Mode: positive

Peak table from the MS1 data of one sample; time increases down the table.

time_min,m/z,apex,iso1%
17.07,488.386,9.5e1,-
17.07,747.570,8.5e1,-
17.07,486.387,8.3e1,-
17.07,790.590,8.0e1,78
17.07,422.359,7.8e1,-
17.07,677.487,7.0e1,-
17.07,906.723,5.4e1,-
17.07,950.766,4.9e1,-
17.08,312.320,1.7e2,-
17.08,476.391,1.7e2,-
17.08,506.439,1.6e2,-
17.08,558.464,1.6e2,-
17.08,673.561,1.4e2,-
17.08,457.343,1.3e2,-
17.08,683.558,1.2e2,-
17.08,663.473,1.0e2,-
17.08,497.381,1.0e2,-
17.08,727.587,9.8e1,-
17.08,688.536,9.4e1,-
17.08,724.619,8.2e1,-
17.08,472.363,7.2e1,-
17.08,739.608,6.7e1,-
17.08,773.600,5.9e1,-
17.08,444.335,4.9e1,-
17.09,492.414,1.6e2,-
17.09,657.538,1.5e2,-
17.09,476.395,1.5e2,-
17.09,490.404,1.3e2,-
17.09,553.438,1.3e2,-
17.09,403.298,1.2e2,-
17.09,469.419,1.2e2,-
17.09,516.422,1.1e2,-
17.09,389.281,5.4e1,-
17.10,698.587,1.3e2,-
17.10,654.567,1.3e2,-
17.10,712.607,1.1e2,-
17.10,690.658,1.1e2,-
17.10,481.328,8.4e1,-
17.10,369.308,7.9e1,-
17.10,716.539,6.7e1,-
17.10,382.320,6.6e1,-
17.11,648.614,1.5e2,-
17.11,379.297,1.5e2,-
17.11,671.555,1.3e2,-
17.11,653.542,1.1e2,-
17.11,483.443,1.1e2,-
17.11,394.327,1.0e2,-
17.11,483.357,9.0e1,-
17.11,834.615,7.1e1,-
17.11,987.819,4.9e1,-
17.11,538.164,4.7e1,-
17.12,396.326,1.7e2,-
17.12,574.502,1.7e2,-
17.12,631.541,1.6e2,-
17.12,379.301,1.5e2,-
17.12,453.399,1.4e2,-
17.12,660.613,1.3e2,-
17.12,425.369,1.3e2,-
17.12,380.314,1.0e2,-
17.12,512.506,9.7e1,-
17.12,744.572,8.9e1,-
17.12,426.377,7.1e1,-
17.12,354.279,5.9e1,-
17.12,568.570,1.3e2,-
17.12,403.293,1.2e2,-
17.12,498.480,1.0e2,-
17.12,488.383,8.9e1,-
17.12,749.568,7.6e1,-
17.12,377.299,6.5e1,-
17.12,694.691,6.0e1,-
17.13,669.545,1.2e2,-
17.13,727.602,8.0e1,-
17.13,409.344,7.8e1,-
17.13,740.637,7.7e1,-
17.13,907.733,5.2e1,-
17.14,424.356,1.5e2,-
17.14,613.514,1.5e2,-
17.14,638.534,1.2e2,-
17.14,697.573,1.1e2,-
17.14,500.392,9.1e1,-
17.14,1003.836,5.5e1,-
17.15,631.531,1.6e2,-
17.15,438.375,1.6e2,-
17.15,541.430,1.5e2,-
17.15,611.509,1.3e2,-
17.15,516.416,1.1e2,-
17.15,273.163,1.1e2,-
17.15,102.089,9.8e1,-
17.15,788.604,7.2e1,-
17.15,934.740,6.2e1,-
17.15,416.301,6.1e1,-
17.15,1007.834,5.6e1,-
17.15,291.246,5.0e1,-
17.15,963.782,4.4e1,-
17.16,624.598,1.7e2,-
17.16,920.703,1.1e2,-
17.16,526.522,1.1e2,-
17.16,746.555,1.0e2,-
17.16,469.342,9.5e1,-
17.16,921.718,9.3e1,-
17.16,448.367,8.8e1,-
17.16,729.581,8.8e1,-
17.16,672.627,8.7e1,-
17.16,413.268,7.8e1,-
17.16,402.288,6.6e1,-
17.17,510.477,1.6e2,-
17.17,583.469,1.5e2,-
17.17,554.545,1.3e2,-
17.17,581.462,1.1e2,-
17.17,999.842,6.2e1,-
17.17,598.511,1.7e2,-
17.17,582.572,1.6e2,-
17.17,619.559,1.4e2,-
17.17,530.432,1.3e2,-
17.17,692.655,1.0e2,-
17.17,446.332,9.5e1,-
17.17,474.380,9.1e1,-
17.17,737.588,6.9e1,-
17.17,832.233,5.8e1,-
17.18,512.405,1.6e2,-
17.18,504.416,1.4e2,-
17.18,478.413,1.2e2,-
17.18,371.293,1.1e2,-
17.18,725.603,1.0e2,-
17.18,711.590,8.7e1,-
17.18,710.604,8.4e1,-
17.18,760.578,6.9e1,-
17.18,392.290,6.8e1,-
17.18,369.314,6.5e1,-
17.18,389.272,6.0e1,-
17.18,418.316,5.7e1,-
17.19,657.544,1.5e2,-
17.19,415.294,1.4e2,-
17.19,655.549,1.4e2,-
17.19,408.345,1.0e2,-
17.19,394.323,9.3e1,-
17.19,704.536,6.3e1,-
17.19,788.596,5.7e1,-
17.19,382.313,5.0e1,-
17.19,541.538,4.7e1,-
17.20,616.562,1.2e2,-
17.20,512.498,9.2e1,-
17.20,961.787,6.0e1,-
17.20,761.571,5.7e1,-
17.20,1075.909,5.2e1,-
17.21,518.436,1.7e2,-
17.21,530.441,1.3e2,-
17.21,469.427,1.1e2,-
17.21,433.345,1.1e2,-
17.21,498.491,7.7e1,-
17.21,472.369,7.0e1,-
17.22,405.309,1.7e2,-
17.22,513.403,1.7e2,-
17.22,690.631,1.3e2,-
17.22,403.297,1.0e2,-
17.22,383.324,9.7e1,-
17.22,456.405,7.7e1,-
17.22,377.303,7.7e1,-
17.22,923.706,6.0e1,-
17.22,371.316,5.8e1,-
17.22,786.621,5.4e1,-
17.22,989.815,5.4e1,-
17.22,957.793,4.5e1,-
17.23,506.432,1.7e2,-
17.23,647.563,1.6e2,-
17.23,568.468,1.4e2,-
17.23,335.272,1.3e2,-
17.23,668.576,1.3e2,-
17.23,685.568,1.2e2,-
17.23,273.163,1.1e2,-
17.23,920.711,1.0e2,-
17.23,782.655,5.0e1,-
17.23,612.505,1.7e2,-
17.23,492.420,1.6e2,-
17.23,605.549,1.5e2,-
17.23,641.535,1.3e2,-
17.23,714.584,1.1e2,-
17.23,610.182,8.0e1,-
17.23,406.318,7.6e1,-
17.23,413.365,6.8e1,-
17.24,480.419,1.7e2,-
17.24,629.521,1.7e2,-
17.24,686.588,1.6e2,-
17.24,525.492,1.5e2,-
17.24,654.553,1.3e2,-
17.24,568.563,1.2e2,-
17.24,935.743,5.9e1,-
17.25,488.396,1.0e2,-
17.25,514.412,9.6e1,-
17.25,474.374,9.5e1,-
17.25,695.563,8.6e1,-
17.25,1019.847,5.1e1,-
17.26,588.515,1.7e2,-
17.26,423.341,1.7e2,-
17.26,490.398,1.3e2,-
17.26,701.587,1.2e2,-
17.26,448.362,8.9e1,-
17.26,369.309,6.2e1,-
17.26,732.550,6.1e1,-
17.26,789.606,5.0e1,-
17.26,1017.844,4.8e1,-
17.27,626.547,1.7e2,-
17.27,658.509,1.7e2,-
17.27,467.417,1.6e2,-
17.27,357.253,1.4e2,-
17.27,714.609,1.3e2,-
17.27,709.600,8.5e1,-
17.27,738.606,6.9e1,-
17.27,772.585,5.5e1,-
17.27,413.269,5.0e1,-
17.28,616.553,1.5e2,-
17.28,649.538,1.4e2,-
17.28,395.328,1.3e2,-
17.28,380.318,1.0e2,-
17.28,444.338,6.5e1,-
17.28,458.350,6.4e1,-
17.28,569.569,5.7e1,-
17.28,368.293,5.6e1,-
17.28,355.285,4.9e1,-
17.28,591.527,1.7e2,-
17.28,546.464,1.6e2,-
17.28,443.328,1.4e2,-
17.28,567.543,1.1e2,-
17.28,497.376,9.8e1,-
17.28,744.585,9.4e1,-
17.28,554.437,8.7e1,-
17.28,427.389,7.2e1,-
17.28,689.645,5.3e1,-
17.28,907.737,4.7e1,-
17.29,664.632,1.7e2,-
17.29,499.393,1.7e2,-
17.29,659.523,1.6e2,-
17.29,584.482,1.5e2,-
17.29,471.356,1.4e2,-
17.29,712.601,1.2e2,-
17.29,660.515,1.1e2,-
17.29,462.381,1.1e2,-
17.29,488.388,1.1e2,-
17.29,403.295,9.3e1,-
17.29,460.357,9.2e1,-
17.29,512.505,8.9e1,-
17.29,511.389,8.4e1,-
17.29,610.177,7.1e1,-
17.30,467.408,1.7e2,-
17.30,627.519,1.6e2,-
17.30,431.323,1.0e2,-
17.30,313.230,6.8e1,-
17.30,739.634,5.9e1,-
17.30,1069.928,4.3e1,-
17.31,674.609,1.5e2,-
17.31,683.555,1.3e2,-
17.31,671.554,1.2e2,-
17.31,500.395,9.5e1,-
17.31,703.536,9.4e1,-
17.31,713.590,8.7e1,-
17.31,470.444,7.1e1,-
17.31,418.316,6.2e1,-
17.31,413.277,5.3e1,-
17.32,409.346,1.0e2,-
17.32,788.612,5.8e1,-
17.33,704.685,6.7e1,-
17.33,427.294,6.2e1,-
17.33,597.499,1.7e2,-
17.33,533.354,6.5e1,-
17.33,663.643,6.5e1,-
17.33,772.583,5.1e1,-
17.33,1013.850,4.8e1,-
17.34,425.368,1.1e2,-
17.34,652.649,9.5e1,-
17.34,472.365,7.3e1,-
17.34,737.577,7.3e1,-
17.34,597.605,6.7e1,-
17.34,536.159,6.0e1,-
17.34,541.541,4.6e1,-
17.35,640.556,1.6e2,-
17.35,766.554,9.6e1,-
17.35,402.285,5.7e1,-
17.36,627.523,1.5e2,-
17.36,701.573,1.2e2,-
17.36,653.530,1.1e2,-
17.36,581.562,1.1e2,-
17.36,744.574,7.2e1,-
17.36,354.283,6.5e1,-
17.36,570.582,5.5e1,-
17.36,291.244,4.6e1,-
17.37,569.464,1.6e2,-
17.37,625.517,1.2e2,-
17.37,569.583,4.4e1,-
17.38,709.521,1.7e2,-
17.38,611.503,1.4e2,-
17.38,666.666,9.2e1,-
17.38,448.371,8.7e1,-
17.38,774.568,6.1e1,-
17.38,377.302,5.2e1,-
17.39,582.574,1.4e2,-
17.39,395.322,1.4e2,-
17.39,657.533,1.3e2,-
17.39,511.387,1.1e2,-
17.39,489.324,8.6e1,-
17.39,685.436,7.8e1,-
17.39,702.673,7.6e1,-
17.39,556.575,4.3e1,-
17.39,662.618,1.5e2,-
17.39,643.538,1.3e2,-
17.39,462.374,1.1e2,-
17.39,612.163,7.9e1,-
17.39,921.739,6.0e1,-
17.40,639.528,1.4e2,-
17.40,650.646,1.1e2,-
17.40,680.479,1.1e2,-
17.40,711.584,1.0e2,-
17.40,948.729,9.7e1,-
17.40,486.381,8.7e1,-
17.40,406.317,6.7e1,-
17.40,953.680,6.6e1,-
17.40,791.590,6.0e1,-
17.40,935.745,5.3e1,-
17.41,471.357,1.4e2,-
17.41,904.690,1.3e2,68
17.41,371.294,1.1e2,-
17.41,701.585,1.1e2,-
17.41,723.590,1.0e2,-
17.41,663.639,7.6e1,-
17.41,754.639,6.5e1,-
17.42,546.469,1.7e2,-
17.42,860.651,1.5e2,-
17.42,646.599,1.5e2,-
17.42,664.632,1.5e2,-
17.42,464.394,1.4e2,-
17.42,746.562,1.2e2,-
17.42,716.540,6.8e1,-
17.43,532.452,1.6e2,-
17.43,638.600,1.6e2,-
17.43,655.547,1.3e2,-
17.43,490.415,1.2e2,-
17.43,366.315,1.2e2,-
17.43,865.620,1.0e2,-
17.43,756.628,7.3e1,-
17.43,718.700,6.2e1,-
17.43,426.383,5.8e1,-
17.43,392.299,5.6e1,-
17.44,860.658,1.6e2,64
17.44,643.527,1.4e2,-
17.44,744.584,9.1e1,-
17.44,533.357,7.4e1,-
17.44,472.374,6.6e1,-
17.44,758.581,6.0e1,-
17.44,417.307,1.6e2,-
17.44,409.345,1.2e2,-
17.44,394.324,8.6e1,-
17.44,380.317,8.4e1,-
17.44,460.358,8.2e1,-
17.44,704.528,7.5e1,-
17.45,612.515,1.6e2,-
17.45,688.540,1.4e2,-
17.45,774.607,7.3e1,-
17.45,432.337,5.4e1,-
17.45,789.607,4.7e1,-
17.46,627.518,1.6e2,-
17.46,596.599,1.3e2,-
17.46,558.473,1.3e2,-
17.46,540.442,1.2e2,-
17.46,502.407,1.1e2,-
17.46,408.338,1.0e2,-
17.46,567.544,9.8e1,-
17.46,1041.893,4.1e1,-
17.47,597.491,1.7e2,-
17.47,568.562,1.4e2,-
17.47,703.545,1.3e2,-
17.47,821.582,9.6e1,-
17.47,741.603,7.5e1,-
17.47,402.283,5.5e1,-
17.47,1007.830,5.3e1,-
17.47,291.249,5.1e1,-
17.48,670.569,1.6e2,-
17.48,539.509,1.4e2,-
17.48,457.350,8.8e1,-
17.48,724.601,8.6e1,-
17.48,778.573,8.3e1,-
17.48,725.605,8.1e1,-
17.48,717.550,7.8e1,-
17.48,831.644,4.4e1,-
17.49,397.335,1.1e2,-
17.49,726.611,1.1e2,-
17.49,745.574,7.1e1,-
17.49,788.592,6.9e1,-
17.50,499.391,1.6e2,-
17.50,512.411,1.4e2,-
17.50,492.425,1.3e2,-
17.50,733.545,1.3e2,-
17.50,516.422,1.1e2,-
17.50,749.521,8.7e1,-
17.50,486.377,8.6e1,-
17.50,381.315,8.0e1,-
17.50,732.550,6.7e1,-
17.50,313.235,6.0e1,-
17.50,686.575,1.7e2,-
17.50,792.558,1.3e2,-
17.50,490.407,1.3e2,-
17.50,742.594,1.3e2,-
